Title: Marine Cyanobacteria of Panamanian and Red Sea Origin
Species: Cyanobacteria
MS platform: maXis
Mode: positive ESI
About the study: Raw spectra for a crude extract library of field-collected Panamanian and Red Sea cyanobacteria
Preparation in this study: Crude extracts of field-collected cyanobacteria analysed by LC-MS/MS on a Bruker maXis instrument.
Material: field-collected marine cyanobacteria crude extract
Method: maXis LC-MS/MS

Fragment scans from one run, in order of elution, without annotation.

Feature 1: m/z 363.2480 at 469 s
259.2067 4
289.1453 4
305.1156 7
307.1583 7
322.2685 5
347.2929 9
360.2296 4
361.2380 15
363.2515 100

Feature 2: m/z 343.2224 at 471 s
119.0830 4
135.1190 5
159.1435 6
160.1286 7
195.1435 5
249.1162 6
305.1230 5
307.1024 6
341.2091 12
343.2254 100

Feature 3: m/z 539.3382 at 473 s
152.9181 5
194.1453 5
197.1497 6
199.0604 3
201.0814 3
271.1187 5
273.1714 6
289.1465 88
290.1501 25
291.1657 4
307.1575 100
308.1617 35
309.1634 6
311.1517 5
325.1644 10
326.1725 4
327.2213 5
433.9826 5
537.4148 4

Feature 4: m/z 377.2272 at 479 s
91.0565 8
109.0999 12
127.0771 9
161.0937 6
163.1490 7
248.9280 11
259.1376 9
301.7033 8
309.1342 8
375.2503 51
377.2277 100

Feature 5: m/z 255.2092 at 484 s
117.0666 7
119.0842 8
128.0661 6
131.0559 8
131.0845 33
143.0815 11
151.1438 7
157.1016 5
173.1332 100
174.1017 7
174.1368 16
179.1034 5
185.1334 23
186.1116 6
188.0477 8
255.2125 5

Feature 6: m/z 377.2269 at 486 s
96.0052 7
122.0981 7
125.0585 11
195.1318 5
199.1015 5
207.0866 7
231.1033 5
261.1973 8
272.1286 8
333.1742 6
349.3086 8
354.1687 7
375.1729 8
375.2513 24
375.3039 9
377.2291 100

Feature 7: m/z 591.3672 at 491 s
197.0436 5
224.0974 5
244.1325 4
300.1869 4
314.2238 3
315.1621 100
315.2166 8
316.1654 13
333.1400 5
333.1725 28
334.1737 5
377.2368 4

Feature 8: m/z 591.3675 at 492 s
149.0254 4
177.0610 3
187.1541 4
210.1123 4
215.0592 3
295.2197 3
299.1832 5
315.1625 100
316.1658 25
333.1722 26
334.1793 12

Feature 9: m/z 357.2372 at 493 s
95.9856 5
111.0438 4
137.0589 13
139.0567 5
141.0692 6
145.0983 4
241.2008 5
242.1902 5
265.2544 4
277.1800 23
278.1869 8
299.1949 6
315.1618 16
318.1922 4
319.2014 15
321.1769 7
333.1707 13
337.2169 10
341.2337 7
355.1543 8
355.2204 16
357.2394 100

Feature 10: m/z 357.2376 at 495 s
87.9315 6
121.1013 9
133.0993 7
135.1145 10
137.0583 19
164.0558 7
188.1541 6
216.1808 7
249.1854 9
254.2212 7
267.2879 7
277.1798 17
279.1856 6
315.1620 29
317.1858 7
318.1871 6
319.2035 19
321.2553 10
337.2177 6
340.3525 7
355.2798 24
357.2419 100

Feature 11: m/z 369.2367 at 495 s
119.0818 6
133.0963 6
137.0623 8
163.9926 5
181.1569 6
199.1544 6
211.1255 7
215.0378 7
218.0358 7
219.1266 8
239.0337 5
277.1731 15
307.2013 6
323.2169 5
331.1345 12
333.1335 5
367.2369 11
369.2400 100

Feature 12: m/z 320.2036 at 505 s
103.0097 16
129.0667 29
131.0810 34
141.0632 15
147.1171 18
149.1292 21
151.0010 19
155.0818 16
176.0885 19
181.1005 14
277.1767 12
315.1746 14
317.1568 14
318.1918 16
318.2539 36
318.2926 19
318.3235 19
320.2051 100

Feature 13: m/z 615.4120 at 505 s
125.0583 6
276.1976 4
277.2175 5
281.1402 4
283.1107 5
315.1575 6
317.1713 7
317.2061 8
319.2029 100
320.2062 33
321.2381 15
337.1458 5
337.2168 26
338.2151 12
343.2256 4
355.2301 5
357.2328 7
373.2208 5
415.1900 6
597.3734 5
613.4006 6
615.4199 16

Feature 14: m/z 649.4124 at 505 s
245.0820 16
251.1229 11
315.1630 18
316.1650 14
317.2159 10
319.2028 38
320.2031 14
329.2077 14
349.1730 10
351.2429 12
353.2078 27
354.1577 50
354.2130 19
355.1614 28
356.1532 22
357.2387 100
358.2399 21
373.1235 11
373.2062 36
374.2038 13
391.2137 33
392.2142 15

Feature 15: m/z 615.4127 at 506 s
108.0802 3
148.0825 3
189.1155 4
255.1892 4
259.2080 4
282.1466 3
299.1855 4
315.1617 4
316.1702 7
319.2036 100
320.2027 22
321.1617 3
321.2088 5
321.2438 6
337.2129 24
338.2147 10
358.2383 3
466.2094 4
577.0770 5
613.3608 3
615.4162 14

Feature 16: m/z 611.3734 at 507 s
146.0854 7
209.0771 7
224.2255 7
247.1194 5
283.2717 5
299.1991 8
309.1707 8
311.2516 7
313.2072 8
315.1585 15
315.2370 4
317.2092 10
319.2032 100
320.2070 22
333.1715 10
337.2103 30
373.2096 5
379.2166 10
380.0718 9
609.3228 5
609.3910 8
611.3745 6

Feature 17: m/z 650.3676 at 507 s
245.0800 4
246.0900 4
263.0934 5
316.1622 3
317.2122 5
319.2015 12
320.2054 5
329.2109 7
353.2054 6
354.1584 25
355.1686 7
356.1558 10
357.1627 4
357.2392 100
358.2414 20
373.2011 6
374.2073 5
379.2226 3
391.2148 9
392.2111 4

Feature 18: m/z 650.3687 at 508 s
263.0980 4
281.1008 4
297.2290 4
317.2058 4
319.2028 16
320.2064 6
337.2189 3
337.2737 3
354.1581 20
355.1637 8
356.1582 11
357.2403 100
358.2437 15
359.2044 4
373.2031 8
391.2121 10

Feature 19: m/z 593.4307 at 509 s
121.0650 35
135.0823 7
147.0802 23
159.0785 8
161.0920 6
163.1494 14
175.1478 6
189.1630 8
201.1278 8
221.1629 7
241.1552 8
255.0783 6
267.1906 7
294.2083 6
297.2219 100
298.2263 25
299.1968 10
315.1658 13
316.1642 11
319.2056 6
334.1851 6
359.3188 7

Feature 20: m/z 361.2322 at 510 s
116.9861 4
121.8609 4
125.0629 4
133.0672 4
133.1246 4
145.0978 7
147.1161 12
230.1460 4
235.1708 5
315.1644 6
319.2029 100
320.2042 34
321.2099 9
322.2115 4
337.2127 18
338.2140 6
339.2352 3
345.2744 5
359.2154 5
361.2357 50

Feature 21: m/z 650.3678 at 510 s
46.9556 10
168.0942 4
199.2302 6
223.1414 4
315.1596 7
317.1735 6
318.1723 6
319.2025 100
320.2057 13
321.2092 13
328.1109 6
337.2133 19
338.2109 6
353.1999 4
354.1589 94
355.1613 27
356.1560 40
357.1657 10
357.2401 17
358.2418 8
359.2130 8
372.1683 7

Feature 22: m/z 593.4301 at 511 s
107.0874 18
121.0648 24
121.1002 12
122.0727 5
135.0762 6
135.1177 6
147.0796 27
149.1305 9
163.1481 16
173.0943 6
187.1099 7
201.1232 10
220.0964 7
227.1597 7
255.2402 7
293.9979 7
297.1813 9
297.2214 100
298.2215 21
299.1902 6
315.1582 7
333.1766 11

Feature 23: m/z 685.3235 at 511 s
183.1256 4
297.1804 4
315.1675 6
318.1745 5
319.2009 8
338.2353 5
341.2122 4
344.2282 4
345.2383 23
346.2418 8
354.1588 100
355.1588 29
356.1585 21
357.1618 10
360.2445 4
361.2334 13
362.2341 5
365.2277 6
387.2618 6
388.2432 7
389.2689 5
425.2201 5

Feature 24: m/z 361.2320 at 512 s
121.1002 5
131.0810 4
161.0988 4
189.1351 7
191.1725 5
199.1516 4
235.1686 7
301.2115 4
312.2033 3
317.2467 3
319.2029 100
320.2063 40
321.2125 8
337.2155 25
338.2154 14
339.2214 3
345.2757 3
359.2173 9
359.2532 11
359.3667 3
361.2346 63

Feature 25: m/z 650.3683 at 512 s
185.0110 5
227.1178 5
291.1583 4
297.2229 5
319.2029 68
320.2063 12
321.2372 7
322.2420 4
337.2129 13
338.2170 6
351.2887 7
353.2073 9
353.2385 4
354.1609 100
355.1661 17
355.3036 6
356.1563 52
357.1535 8
357.2401 10
358.2426 6
373.1975 5
613.4049 5

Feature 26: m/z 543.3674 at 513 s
197.0774 8
284.2920 8
291.1624 38
292.1679 7
309.1725 100
327.1942 17
328.1867 10
371.7102 9
465.2401 8
541.2952 7
541.3409 6
543.3720 12

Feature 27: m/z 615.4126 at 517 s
319.2035 100
320.2064 25
337.2125 17
338.2157 7
615.4166 6

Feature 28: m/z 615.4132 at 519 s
319.2037 100
320.2068 20
337.2150 15
338.2198 5
615.4159 5

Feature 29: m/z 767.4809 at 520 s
107.0840 10
213.1694 6
269.2185 6
291.2095 14
292.2154 6
351.2278 55
352.2281 15
389.1929 7
389.2380 5
391.2432 8
403.2765 9
411.2541 55
411.2964 10
412.2567 16
425.2197 14
427.2134 6
471.2710 100
472.2752 30
473.2693 15
621.9027 5
765.5022 6

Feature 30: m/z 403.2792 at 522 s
131.0842 11
145.1020 8
211.0632 5
257.1468 7
311.2813 6
343.2163 6
400.3127 5
401.1810 5
401.2681 15
403.2822 100

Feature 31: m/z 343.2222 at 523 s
135.0788 3
143.0833 4
145.1046 4
201.0409 4
204.9922 4
209.0931 3
271.2058 3
299.2054 4
310.2707 5
315.1594 3
341.1769 11
341.2850 4
343.2256 100

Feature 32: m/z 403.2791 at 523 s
161.0914 8
302.2064 5
323.2211 8
341.1743 10
342.1842 5
345.2328 4
401.2620 10
403.2809 100

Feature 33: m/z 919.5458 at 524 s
270.2258 4
291.2104 15
292.2142 7
351.2299 37
353.2379 5
411.2516 21
412.2506 9
440.1738 4
471.2697 100
472.2720 27
473.2718 6
677.9883 5

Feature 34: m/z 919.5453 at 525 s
123.1144 12
147.1102 9
263.0227 13
269.2247 16
274.9736 13
291.2068 26
341.1806 33
351.2278 67
352.2312 22
411.2475 43
412.2543 35
453.9528 11
471.2676 100
472.2749 42
473.3024 15
565.9639 8
595.4996 9
617.2525 10
617.3796 16
618.3922 13
621.3875 12
789.9899 24

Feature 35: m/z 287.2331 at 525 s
95.0853 9
105.0683 8
109.1026 14
121.1001 11
123.1162 8
133.1012 9
145.0993 15
147.1143 12
159.1145 15
160.1200 10
161.1308 16
162.1332 8
173.1337 21
175.1489 12
177.1628 8
201.1626 13
215.1799 39
217.1966 20
245.2253 8
271.2413 100
272.2444 21
287.2316 7

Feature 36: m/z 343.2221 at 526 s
97.9633 2
105.0684 2
159.0418 1
166.0796 2
175.1214 2
181.0490 1
195.1320 1
202.0473 2
240.2285 1
255.2656 2
267.1194 1
285.2192 1
303.1216 1
306.2497 1
310.2682 3
315.1534 2
341.1363 1
341.1777 17
341.2653 2
341.3386 2
343.2246 100

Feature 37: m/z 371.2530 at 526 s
112.0222 18
137.0604 10
150.0385 14
151.0461 17
152.0528 59
164.0479 10
178.0651 12
186.0159 12
187.0213 21
216.0826 23
217.0901 14
218.0987 23
265.2471 13
271.2445 11
277.1763 11
283.2593 14
311.2336 100
312.2354 18
329.2451 32
330.2504 14
369.2364 15
371.2567 77

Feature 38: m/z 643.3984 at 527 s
197.0857 4
341.1788 100
342.1826 23
343.1792 5
343.2112 3
359.1909 23
371.2577 3
639.3737 4

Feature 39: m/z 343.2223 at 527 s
105.0033 3
111.9818 2
121.0468 2
131.0842 2
145.0330 2
163.0423 3
166.0283 3
173.0954 3
184.0502 2
199.1450 2
206.0562 2
223.0619 2
229.1272 2
233.0819 2
234.0788 3
260.2219 2
285.2218 3
303.2267 2
311.2744 2
338.1034 2
341.1792 25
343.2253 100

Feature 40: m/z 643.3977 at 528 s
271.2454 3
325.2034 6
341.1771 100
342.1821 22
343.1849 6
344.1717 4
359.1884 15
360.1911 3

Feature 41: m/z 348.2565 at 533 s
151.1111 17
175.1477 21
181.0874 16
241.1267 20
267.1664 13
301.2158 15
303.1826 15
331.2690 11
346.2478 23
348.2570 100

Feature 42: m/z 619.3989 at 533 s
166.0323 4
221.1362 5
229.0190 6
321.1725 4
323.2676 4
325.2091 15
326.2270 5
331.2026 12
333.2196 5
335.1895 7
337.2126 8
341.1779 100
341.6711 5
342.1809 21
343.2228 23
344.2530 5
348.2617 4
359.1888 6
361.2446 4
417.7351 5
467.7785 5
619.4000 6

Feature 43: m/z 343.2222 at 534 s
105.0673 1
107.0849 1
109.0991 1
122.0695 2
129.0668 1
161.0935 2
163.1071 1
175.0457 1
185.1300 1
205.0551 2
209.0639 1
210.1020 1
233.0818 2
247.7559 1
262.2298 1
263.2346 1
297.1930 1
299.2041 2
303.2303 1
307.2604 2
341.1773 14
343.2245 100

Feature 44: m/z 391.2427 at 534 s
114.8726 2
131.0833 2
135.1174 2
137.0615 2
137.0966 2
143.0857 2
149.0231 4
157.1036 2
161.1333 2
175.1429 2
187.1189 3
188.1130 2
235.1497 2
241.2012 1
319.2208 11
320.2190 5
348.3107 2
375.2879 3
388.2447 5
389.2625 10
391.2454 100

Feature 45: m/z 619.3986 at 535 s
183.0295 4
191.1092 4
210.1240 4
219.7955 4
235.0720 4
268.0429 4
319.2020 10
321.2461 3
325.2152 14
326.2582 6
333.1448 4
341.1779 100
342.1822 27
343.1820 8
343.2201 9
344.2253 5
345.1814 3
359.1873 9
391.2495 3
435.3389 4

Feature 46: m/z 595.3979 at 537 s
167.0370 7
219.1856 8
274.1135 6
301.2107 11
305.1435 11
317.0629 7
317.1107 8
317.1780 100
318.1826 28
319.2005 17
320.2016 8
321.1755 7
333.1717 6
335.1892 98
336.1959 36
341.1725 6
343.2244 10
531.3072 7
539.2694 6
593.3524 13
593.4108 7
595.3969 6

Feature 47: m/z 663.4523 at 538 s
123.1177 4
177.1247 8
179.0398 4
190.0869 6
201.1606 3
236.0723 6
267.1417 6
301.2136 4
302.2128 4
318.1775 4
335.1869 4
337.1608 7
339.1403 4
342.2733 3
343.2244 100
344.2266 21
347.1975 6
347.2552 14
365.2010 7
507.1629 6
602.3665 4

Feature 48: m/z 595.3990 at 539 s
167.0318 6
238.0543 4
297.3457 4
301.2099 10
315.1616 4
317.1783 100
318.1839 18
319.2130 9
325.2118 4
335.1894 82
336.1928 15
336.3175 4
338.2204 6
341.1731 4
347.2581 3
353.2009 6
385.1498 4
462.3185 4
595.3947 8

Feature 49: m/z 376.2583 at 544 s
133.0825 41
301.2201 40
328.1572 33
330.1463 29
333.1607 28
335.1872 27
357.2764 76
374.2518 100
374.3065 100

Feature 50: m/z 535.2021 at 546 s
105.0327 5
129.0645 7
140.0671 5
172.1213 4
179.0329 5
209.0673 3
233.0668 5
253.0747 5
331.1225 3
335.1848 5
475.1867 6
506.2299 3
508.3460 5
523.8246 5
535.2045 100

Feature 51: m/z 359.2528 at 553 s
89.9799 3
123.0802 5
130.9979 2
165.0258 4
166.9999 3
171.1126 5
172.9851 3
175.1451 3
179.9923 3
180.9992 3
186.0079 3
193.0149 2
200.0079 3
205.0494 4
301.1425 3
310.2713 11
311.2758 9
312.2828 4
337.2083 4
357.1488 6
357.2384 6
359.2551 100

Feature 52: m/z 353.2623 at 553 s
130.9946 6
133.0971 8
145.1088 8
153.0209 10
154.9739 9
158.9756 7
185.0101 9
191.1780 7
209.2025 7
265.2526 10
269.0941 6
270.1034 7
283.0831 8
283.1902 8
306.1589 8
310.2728 100
311.1519 14
313.1421 9
329.1661 16
351.1770 10
351.2288 6
353.2628 34

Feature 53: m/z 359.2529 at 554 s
105.0724 3
107.1004 4
112.0487 4
134.9851 4
144.0875 3
149.1348 4
154.9992 6
170.9902 6
222.0332 3
248.2445 5
257.0577 4
297.2223 4
303.0958 4
310.2768 7
311.2746 7
312.2754 8
319.2141 5
343.2869 3
357.1439 4
357.2388 5
357.2797 4
359.2557 100

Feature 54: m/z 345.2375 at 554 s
105.0702 6
129.0684 7
147.0775 9
163.1463 7
173.1344 5
187.1107 11
191.1028 7
203.1655 11
205.0990 7
213.1209 5
225.2136 7
243.2065 8
299.2022 9
301.2146 12
303.2298 9
304.2253 7
343.1601 6
343.2172 37
343.2557 11
345.2385 100

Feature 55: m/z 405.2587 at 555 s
157.1228 8
211.1111 8
278.2053 9
365.2047 8
403.1968 5
403.2793 50
405.2592 100

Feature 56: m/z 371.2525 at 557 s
120.0803 4
124.9162 4
148.1165 4
225.1145 4
280.1228 5
287.0825 4
293.2330 3
311.1375 3
311.1890 3
329.2507 3
369.2382 60
369.3579 3
371.2563 100

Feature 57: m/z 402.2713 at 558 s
119.0864 13
137.0587 17
149.1364 15
173.1353 11
200.0677 13
305.2104 31
306.2167 15
306.2539 10
307.2202 11
311.1888 24
312.1847 10
329.1990 16
345.2301 10
351.2530 9
400.1718 9
400.2581 14
400.3266 26
402.2760 100

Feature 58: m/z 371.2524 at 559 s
133.0260 5
268.2750 3
325.2248 4
330.2637 3
368.2067 3
369.1843 7
369.2393 100
369.2826 11
371.2571 90

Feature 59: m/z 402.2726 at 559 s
137.0586 10
147.1147 6
148.9577 7
149.0200 9
163.1468 6
175.1136 7
219.2127 5
288.1914 6
293.1779 9
305.2081 21
306.2162 9
311.1880 15
321.2374 6
339.1707 5
341.2463 18
351.2529 10
400.2870 10
400.3459 6
402.2749 100

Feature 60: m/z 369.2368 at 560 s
92.0558 7
133.1021 5
161.1315 5
173.1383 8
316.2245 8
329.2582 5
367.2007 34
367.2688 6
369.2393 100
